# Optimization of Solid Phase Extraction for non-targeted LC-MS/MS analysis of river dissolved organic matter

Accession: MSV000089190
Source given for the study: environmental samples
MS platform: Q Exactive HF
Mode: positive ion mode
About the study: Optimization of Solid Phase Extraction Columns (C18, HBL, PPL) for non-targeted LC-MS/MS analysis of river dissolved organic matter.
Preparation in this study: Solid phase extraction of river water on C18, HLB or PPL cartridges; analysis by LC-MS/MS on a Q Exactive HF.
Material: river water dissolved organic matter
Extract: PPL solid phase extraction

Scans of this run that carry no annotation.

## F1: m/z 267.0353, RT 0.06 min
TOP: m/z 73.047	91.058
HIGH: m/z 229.002
MID: m/z 227.022	252.983	265.020	267.034
LOW: m/z 75.027	114.074	192.982	211.027	219.865	225.042	247.013	248.991	251.005

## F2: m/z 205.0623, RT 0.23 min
TOP: m/z 205.062
HIGH: m/z 55.019	187.052
LOW: m/z 111.021	133.041	149.036	159.057

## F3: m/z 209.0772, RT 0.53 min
TOP: m/z 186.061
HIGH: m/z 158.066
MID: m/z 84.960	176.077	204.072
LOW: m/z 92.950	140.055	152.965	168.050	190.945	191.047	209.078

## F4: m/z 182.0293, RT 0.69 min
TOP: m/z 159.013
MID: m/z 116.966	130.982	144.998
LOW: m/z 80.946	156.997	175.008

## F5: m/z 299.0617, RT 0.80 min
TOP: m/z 299.062
MID: m/z 219.869	283.029
LOW: m/z 180.202	205.161	281.052	285.029

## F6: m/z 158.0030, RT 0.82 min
TOP: m/z 125.003
HIGH: m/z 97.008	106.992
MID: m/z 78.998
LOW: m/z 63.003	72.081	113.060	148.019

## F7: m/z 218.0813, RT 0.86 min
TOP: m/z 218.081
MID: m/z 166.945	184.956	194.941	212.951
LOW: m/z 174.091

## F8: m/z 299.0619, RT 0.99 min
TOP: m/z 299.061
MID: m/z 219.860	283.032
LOW: m/z 78.895	267.001	281.050

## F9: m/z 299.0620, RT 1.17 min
TOP: m/z 299.062
MID: m/z 283.030
LOW: m/z 67.900	73.047	179.855	244.109	255.135	281.050

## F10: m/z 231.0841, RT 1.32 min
TOP: m/z 231.084
LOW: m/z 61.015	72.081	86.097

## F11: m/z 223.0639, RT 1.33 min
TOP: m/z 91.054	92.058	223.061
HIGH: m/z 205.062	207.032	209.012
MID: m/z 73.047	162.840	164.987	187.051	205.098

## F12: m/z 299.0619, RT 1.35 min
TOP: m/z 299.062
MID: m/z 283.030
LOW: m/z 61.900	103.039	115.973	119.895	186.978	223.065

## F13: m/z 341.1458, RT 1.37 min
TOP: m/z 341.145
HIGH: m/z 251.114
MID: m/z 191.092
LOW: m/z 64.039	73.029	74.097	81.034	86.061	91.058	92.955	203.242	207.124	208.098	242.115	263.113	303.313	313.158

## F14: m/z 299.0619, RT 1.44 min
TOP: m/z 299.062
MID: m/z 283.031
LOW: m/z 65.999	73.047	108.844	111.982	177.091	213.954	267.002	281.052

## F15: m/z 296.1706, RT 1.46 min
TOP: m/z 74.097
LOW: m/z 122.934	130.140	207.856

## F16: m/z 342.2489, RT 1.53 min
TOP: m/z 74.097
MID: m/z 112.112	219.879
LOW: m/z 57.071	99.958	126.973

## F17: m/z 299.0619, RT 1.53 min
TOP: m/z 299.062
MID: m/z 283.031
LOW: m/z 64.413	142.387	222.562

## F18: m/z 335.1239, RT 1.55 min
TOP: m/z 335.123
MID: m/z 218.976
LOW: m/z 74.097	245.092	303.319

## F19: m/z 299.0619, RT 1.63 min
TOP: m/z 299.061
MID: m/z 283.031
LOW: m/z 74.097	112.057	194.165	281.054	285.029

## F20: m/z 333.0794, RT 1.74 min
TOP: m/z 333.078
MID: m/z 275.074
LOW: m/z 63.004	107.947	223.880	315.134

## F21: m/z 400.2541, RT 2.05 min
TOP: m/z 74.097
MID: m/z 57.071
LOW: m/z 62.032	157.101	213.092	322.064	347.114

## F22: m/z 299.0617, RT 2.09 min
TOP: m/z 299.063
MID: m/z 218.261	283.030
LOW: m/z 137.095	167.862	193.085	205.973	281.052

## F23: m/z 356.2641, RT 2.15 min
TOP: m/z 74.097
MID: m/z 57.071	218.175
LOW: m/z 103.039	104.043	218.194	303.344

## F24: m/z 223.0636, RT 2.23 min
TOP: m/z 177.092	205.063	219.816	223.064
HIGH: m/z 55.019	89.060	107.086	121.065	121.101	135.081	149.059	163.075	205.086	209.009
MID: m/z 69.034	73.047	91.058	93.070	95.086	107.049	109.065	142.889	149.095	153.066	177.055

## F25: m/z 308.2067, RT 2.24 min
TOP: m/z 74.097
MID: m/z 57.071
LOW: m/z 76.075	116.001	202.923	262.106	290.107

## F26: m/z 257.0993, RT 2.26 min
TOP: m/z 257.099
MID: m/z 218.170
LOW: m/z 153.145	211.110	211.145

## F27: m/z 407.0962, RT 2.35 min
TOP: m/z 407.093
MID: m/z 287.145
LOW: m/z 51.078	74.097	101.985	135.857	142.939	232.925	296.214

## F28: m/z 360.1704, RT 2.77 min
TOP: m/z 74.097
HIGH: m/z 177.068	287.080
LOW: m/z 57.071	81.071	97.005	105.938	119.148	164.185	215.872	278.116	287.112

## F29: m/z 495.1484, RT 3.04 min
TOP: m/z 495.145
HIGH: m/z 375.199
MID: m/z 437.199
LOW: m/z 55.015	55.022	61.000	74.097	142.938	219.832	239.087	259.708	303.315	379.193	404.201

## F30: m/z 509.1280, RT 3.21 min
TOP: m/z 429.170
MID: m/z 74.097
LOW: m/z 272.253	303.325	429.108
